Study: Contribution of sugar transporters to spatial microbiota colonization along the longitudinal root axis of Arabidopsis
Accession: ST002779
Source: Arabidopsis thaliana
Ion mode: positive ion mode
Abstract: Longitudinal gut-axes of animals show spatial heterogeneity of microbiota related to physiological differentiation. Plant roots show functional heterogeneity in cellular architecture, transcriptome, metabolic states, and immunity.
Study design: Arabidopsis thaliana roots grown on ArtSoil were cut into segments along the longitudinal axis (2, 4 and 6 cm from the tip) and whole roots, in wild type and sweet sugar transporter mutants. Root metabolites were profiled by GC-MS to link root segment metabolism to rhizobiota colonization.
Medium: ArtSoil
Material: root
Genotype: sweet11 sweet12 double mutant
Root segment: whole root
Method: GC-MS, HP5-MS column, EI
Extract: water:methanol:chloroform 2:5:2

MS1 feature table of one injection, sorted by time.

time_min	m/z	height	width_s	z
14.28	191.1	1.1e4	3	-
14.28	218.1	9.3e3	3	-
14.28	192.0	3.4e3	2	-
14.28	186.0	3.2e3	2	-
14.28	61.0	3.0e3	2	-
14.28	101.0	1.4e4	2	-
14.28	204.1	1.3e4	2	-
14.28	176.0	1.3e4	2	-
14.28	156.1	8.5e3	2	-
14.28	163.0	6.5e3	2	-
14.28	216.1	5.2e3	2	-
14.28	190.1	5.1e3	2	-
14.28	215.1	5.0e3	2	-
14.28	132.0	4.8e3	2	-
14.28	272.1	4.7e3	2	-
14.28	228.1	4.5e3	2	-
14.28	234.1	4.1e3	2	-
14.28	99.0	4.0e3	3	-
14.28	261.1	3.7e3	2	-
14.28	184.0	3.6e3	3	-
14.28	259.0	3.4e3	2	-
14.28	85.0	2.8e3	3	-
14.28	171.0	2.6e3	2	-
14.28	114.0	2.5e3	2	-
14.28	242.0	2.5e3	2	-
14.28	170.0	2.5e3	2	-
14.28	183.0	2.3e3	2	-
14.28	285.0	2.3e3	2	-
14.28	303.1	2.2e3	2	-
14.28	305.1	2.2e3	3	-
14.28	273.0	2.2e3	2	-
14.28	202.0	2.1e3	3	-
14.28	392.1	2.1e3	3	1
14.29	247.1	1.7e4	2	1
14.29	131.0	1.4e4	3	-
14.29	189.1	1.3e4	2	-
14.29	172.1	1.3e4	2	-
14.29	116.0	1.1e4	2	-
14.29	130.0	1.1e4	2	-
14.29	205.1	1.0e4	2	-
14.29	72.1	9.8e3	2	-
14.29	264.1	9.0e3	2	1
14.29	288.1	8.4e3	2	-
14.29	258.0	8.0e3	2	-
14.29	214.1	7.6e3	2	-
14.29	257.1	7.0e3	2	-
14.29	244.1	6.2e3	2	-
14.29	200.0	5.9e3	2	-
14.29	332.1	5.4e3	2	1
14.29	219.1	5.2e3	6	-
14.29	406.1	5.0e3	2	1
14.29	102.0	4.6e3	2	-
14.29	113.0	4.5e3	2	-
14.29	422.1	4.0e3	2	1
14.29	229.0	4.0e3	2	-
14.29	115.0	3.9e3	2	-
14.29	347.1	3.8e3	2	-
14.29	378.2	3.6e3	2	-
14.29	177.0	3.3e3	2	-
14.29	226.0	3.2e3	2	-
14.29	83.0	3.2e3	3	-
14.29	256.0	3.1e3	3	-
14.29	289.1	3.0e3	2	-
14.29	206.0	2.9e3	2	-
14.29	86.0	2.6e3	2	-
14.29	331.0	2.6e3	2	-
14.29	274.0	2.6e3	2	-
14.29	346.1	2.5e3	2	-
14.29	286.0	2.3e3	2	-
14.29	391.1	2.2e3	2	-
14.29	169.0	2.2e3	3	-
14.29	143.0	1.9e4	2	1
14.29	230.1	6.9e3	2	-
14.29	188.1	6.3e3	2	-
14.29	203.1	4.1e3	2	-
14.29	304.0	3.5e3	2	-
14.29	128.0	3.5e3	3	-
14.29	201.0	2.7e3	3	-
14.29	160.0	2.4e3	4	-
14.29	302.0	2.4e3	2	-
14.29	140.0	2.2e3	2	-
14.29	307.1	2.2e3	3	-
14.29	161.0	2.1e3	2	-
14.29	362.1	2.1e3	2	-
14.29	300.0	2.1e3	2	-
14.31	357.1	2.2e3	1	1
14.32	210.9	5.3e3	2	1
14.32	275.1	3.2e3	2	-
14.33	227.0	2.3e3	3	-
14.35	335.1	9.0e3	4	1
14.35	243.1	4.8e3	4	-
14.35	220.0	2.3e3	4	-
14.36	279.1	6.5e3	2	1
14.36	192.0	3.2e3	2	-
14.39	221.1	1.4e4	2	1
14.39	295.1	5.3e3	2	-
14.39	159.0	2.8e3	2	-
14.39	281.0	5.6e3	2	1
14.39	175.0	3.7e3	2	-
14.39	369.1	2.2e3	2	-
14.39	242.0	3.9e3	2	-
14.40	271.0	3.8e3	2	-
14.40	307.1	2.4e3	2	1
14.42	345.1	2.8e3	3	-
14.44	228.1	1.5e4	2	1
14.44	213.1	6.8e3	2	1
14.46	241.1	4.2e3	2	-
14.48	179.0	8.3e3	2	-
14.48	71.1	6.1e3	2	-
14.48	85.1	5.2e3	2	-
14.50	247.1	3.5e3	2	-
14.50	246.1	6.8e3	2	-
14.50	143.0	6.0e3	4	-
14.50	231.1	5.5e3	3	-
14.50	176.0	3.0e3	2	-
14.51	245.1	1.4e4	2	-
14.51	129.0	1.4e4	2	-
14.51	258.0	4.0e3	2	-
14.51	288.1	3.2e3	2	-
14.53	172.0	4.5e3	4	-
14.53	390.1	2.4e3	2	-
14.53	242.0	8.4e3	2	-
14.53	277.1	9.0e3	2	1
14.53	364.1	5.8e3	2	-
14.53	389.1	5.6e3	2	-
14.53	298.0	3.3e3	2	-
14.53	202.1	2.8e3	3	-
14.53	263.1	2.4e3	2	-
14.53	291.1	2.1e3	2	-
14.54	335.1	4.3e3	2	-
14.58	375.1	3.8e3	2	-
14.58	233.0	3.3e3	2	-
14.59	220.1	1.2e4	2	-
14.59	365.2	1.1e4	2	1
14.59	89.0	7.9e3	3	-
14.59	221.1	6.8e3	2	-
14.59	345.1	4.9e3	2	-
14.59	301.1	4.7e3	2	-
14.59	278.1	3.0e3	3	-
14.59	291.1	2.8e3	2	-
14.59	406.2	2.6e3	2	1
14.59	346.1	2.1e3	2	-
14.59	129.0	1.6e4	2	-
14.59	319.1	1.3e4	2	1
14.59	229.1	7.8e3	2	-
14.59	435.2	7.2e3	2	1
14.59	85.1	5.3e3	2	-
14.59	163.0	3.9e3	3	1
14.59	271.1	3.8e3	2	-
14.59	361.1	3.8e3	2	1
14.59	169.0	3.6e3	2	-
14.59	177.0	2.1e3	3	-
14.59	101.0	1.8e4	2	-
14.59	159.0	1.5e4	2	-
14.59	191.0	1.5e4	2	1
14.59	335.1	9.0e3	2	1
14.59	303.1	8.3e3	2	-
14.59	230.1	7.5e3	2	-
14.59	134.0	6.5e3	2	-
14.59	142.0	5.1e3	2	-
14.59	285.1	5.1e3	2	-
14.59	144.0	4.4e3	2	-
14.59	104.0	4.4e3	3	-
14.59	118.0	3.8e3	2	-
14.59	161.0	3.7e3	2	-
14.59	145.0	3.7e3	2	-
14.59	71.0	3.6e3	3	-
14.59	304.1	3.5e3	2	-
14.59	208.0	3.4e3	2	-
14.59	87.0	3.3e3	2	-
14.59	197.0	3.0e3	2	-
14.59	272.0	3.0e3	2	-
14.60	116.0	2.0e4	2	-
14.60	132.0	1.9e4	2	-
14.60	99.0	1.8e4	2	-
14.60	259.1	1.7e4	2	-
14.60	158.0	1.4e4	2	-
14.60	102.0	1.3e4	2	-
14.60	246.1	1.3e4	2	-
14.60	242.1	1.2e4	2	-
14.60	318.1	1.2e4	2	-
14.60	203.1	1.2e4	2	-
14.60	115.0	1.2e4	2	-
14.60	288.1	1.2e4	1	-
14.60	143.0	1.2e4	2	-
14.60	215.1	1.1e4	2	-
14.60	302.1	9.5e3	2	-
14.60	175.0	8.9e3	2	-
14.60	315.1	8.9e3	2	-
14.60	86.0	8.7e3	2	-
14.60	186.1	8.2e3	2	-
14.60	329.1	7.9e3	2	-
14.60	257.1	7.6e3	2	-
14.60	200.1	6.9e3	2	-
14.60	84.0	6.9e3	2	-
14.60	70.0	6.0e3	2	-
14.60	314.1	5.9e3	2	-
14.60	289.1	5.6e3	2	-
14.60	160.0	5.3e3	2	-
14.60	141.1	5.0e3	2	-
